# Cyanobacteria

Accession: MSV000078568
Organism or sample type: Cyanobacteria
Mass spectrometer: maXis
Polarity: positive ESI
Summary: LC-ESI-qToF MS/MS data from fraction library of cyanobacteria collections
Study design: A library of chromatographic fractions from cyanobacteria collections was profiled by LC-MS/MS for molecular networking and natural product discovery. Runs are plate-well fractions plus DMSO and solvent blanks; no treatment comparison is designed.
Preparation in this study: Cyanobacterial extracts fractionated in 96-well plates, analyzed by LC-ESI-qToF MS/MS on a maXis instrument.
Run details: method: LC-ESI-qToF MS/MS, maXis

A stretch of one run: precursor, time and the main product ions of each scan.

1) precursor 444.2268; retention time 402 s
{"m_z": [158.9585,243.9416,247.0529,268.2871,287.9159,333.2404,351.1985,360.9137,363.1707,365.1456,376.9918,384.8107,398.1517,401.9653,408.2543,409.2442,409.9249,411.2477,413.6810,424.1769,441.1946,441.2657,441.7457,441.7552,442.2148,442.2629,442.2929,444.2267], "ab": [3,4,3,4,3,5,3,3,3,3,3,3,3,5,3,5,4,4,3,4,5,12,5,9,4,9,3,100]}

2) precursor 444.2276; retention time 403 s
{"m_z": [139.0695,141.0126,214.1231,256.2274,289.8578,297.8788,317.0707,358.1780,364.2414,376.9418,377.9201,379.8726,382.9276,385.1391,388.0269,394.2223,405.1842,409.2424,409.9293,410.2262,411.2370,420.7670,438.6591,441.2638,441.7661,442.2663,442.3444,444.2278], "ab": [2,2,2,2,2,2,2,2,2,2,2,2,2,2,2,2,2,4,2,4,2,2,2,5,7,3,2,100]}

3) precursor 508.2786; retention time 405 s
{"m_z": [137.0582,201.0515,211.1221,250.0399,254.0210,265.9937,276.0653,304.0669,304.1143,306.0562,332.7609,381.0290,390.8661,397.3022,415.1718,428.8351,444.2405,445.2273,447.1570,456.2562,458.2479,461.1987,475.7989,488.2527,505.2536,505.5492,506.2564,508.2781], "ab": [2,1,2,2,1,2,2,4,1,2,1,1,1,2,1,1,1,2,2,1,1,1,2,2,6,1,19,100]}

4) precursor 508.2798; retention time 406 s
{"m_z": [150.0971,179.1090,224.9710,227.2095,301.1917,304.0641,346.1217,390.0556,392.1574,448.2545,448.3020,453.9071,455.2140,472.2981,478.2631,480.2630,488.2538,491.5024,497.7079,500.8921,501.9572,504.2798,504.4932,504.7623,505.1908,505.2771,506.2636,508.2780], "ab": [1,1,1,1,1,1,1,1,1,1,1,1,1,1,1,1,1,1,1,1,1,5,1,1,1,6,12,100]}

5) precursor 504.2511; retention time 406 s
{"m_z": [164.1043,165.0912,167.0739,186.0442,226.0141,228.0923,230.1740,251.0604,291.1632,304.0733,314.6754,361.8439,376.8908,390.8736,425.1703,446.2325,448.2599,454.2746,470.2492,470.3010,471.2943,471.3245,486.2921,501.2466,501.3235,502.1977,502.2295,504.2503], "ab": [6,7,8,6,7,8,9,7,8,8,9,7,8,7,7,8,7,13,7,11,7,8,7,7,7,12,26,100]}

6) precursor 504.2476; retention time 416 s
{"m_z": [148.0515,202.8961,216.9312,221.1344,226.9523,260.9258,261.1766,289.1266,310.2085,311.2083,327.0248,349.1768,389.2593,390.8906,416.8207,435.8627,437.2365,443.7806,444.2291,447.8020,448.3076,458.2225,459.2200,459.7703,469.2370,485.3460,487.2332,504.2469], "ab": [10,12,7,11,7,6,8,8,8,9,7,8,8,8,7,7,12,9,9,7,8,7,8,7,7,7,10,100]}

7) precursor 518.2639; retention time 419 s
{"m_z": [121.0274,131.0512,184.0436,188.0995,192.1003,239.1678,312.9973,351.0081,351.6721,353.2676,362.9277,373.1678,402.8752,413.0656,437.5170,438.2874,439.3673,441.2948,444.2240,477.2281,496.3239,496.9226,498.6055,515.3198,516.3097,516.3504,516.4996,518.2629], "ab": [3,3,3,3,3,3,3,3,3,3,3,3,3,3,3,3,3,3,5,2,3,3,3,3,3,3,3,100]}

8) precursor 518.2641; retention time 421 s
{"m_z": [111.1171,165.1273,175.1362,193.0893,199.9638,204.8595,228.0656,272.0919,290.2034,291.2214,299.0717,331.6547,334.8956,408.3590,413.2521,422.2091,423.3550,433.2277,442.2928,445.2260,448.7874,459.3857,466.2620,482.2810,485.2840,498.4943,515.6185,518.2634], "ab": [2,2,1,2,2,2,2,2,2,2,1,2,2,2,2,1,2,2,2,1,1,1,1,2,2,2,2,100]}

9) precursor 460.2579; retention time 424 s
{"m_z": [106.0469,120.9883,186.0610,189.1578,209.9097,265.1736,265.9618,277.2145,323.2602,324.9083,326.1076,350.8150,377.2010,378.1254,379.1662,394.2818,406.2869,417.2230,419.9716,425.2273,426.2231,431.2462,436.5153,436.7149,457.2802,457.3197,458.2860,460.2594], "ab": [2,2,2,2,2,2,2,2,2,2,2,2,2,2,2,2,2,2,2,2,3,2,2,2,2,2,2,100]}

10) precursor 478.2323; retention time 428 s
{"m_z": [191.1149,197.9741,211.2213,311.1072,328.9358,340.9002,343.2598,350.8866,351.2968,358.6764,367.6957,372.9734,382.8898,390.2306,392.1673,393.6980,396.2492,408.2559,408.7587,436.1711,441.2694,443.7479,457.4016,459.2763,461.2148,476.2307,476.2849,478.2356], "ab": [6,8,7,9,7,6,7,6,7,6,7,6,6,7,8,7,6,6,6,6,8,7,6,10,7,14,9,100]}

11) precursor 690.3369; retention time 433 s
{"m_z": [132.0905,148.0712,211.1230,226.9536,231.1819,253.0682,260.1939,267.9688,297.2343,298.2508,353.2992,377.2522,398.2526,426.2813,460.2171,485.9305,486.8605,521.2538,584.9639,598.8410,631.3718,632.2944,633.2952,634.2842,634.3358,640.9546,687.3660,690.3389], "ab": [5,6,6,15,5,6,5,6,5,8,5,5,5,6,5,5,5,6,6,5,5,18,9,6,6,5,5,100]}

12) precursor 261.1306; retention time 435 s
{"m_z": [160.0750,161.1015,161.1419,162.9686,180.9845,185.1286,188.0156,201.1227,207.1796,219.8981,243.1681,259.0744,259.1128,259.2802,261.1309], "ab": [5,6,6,8,5,6,7,6,6,7,5,14,5,10,100]}
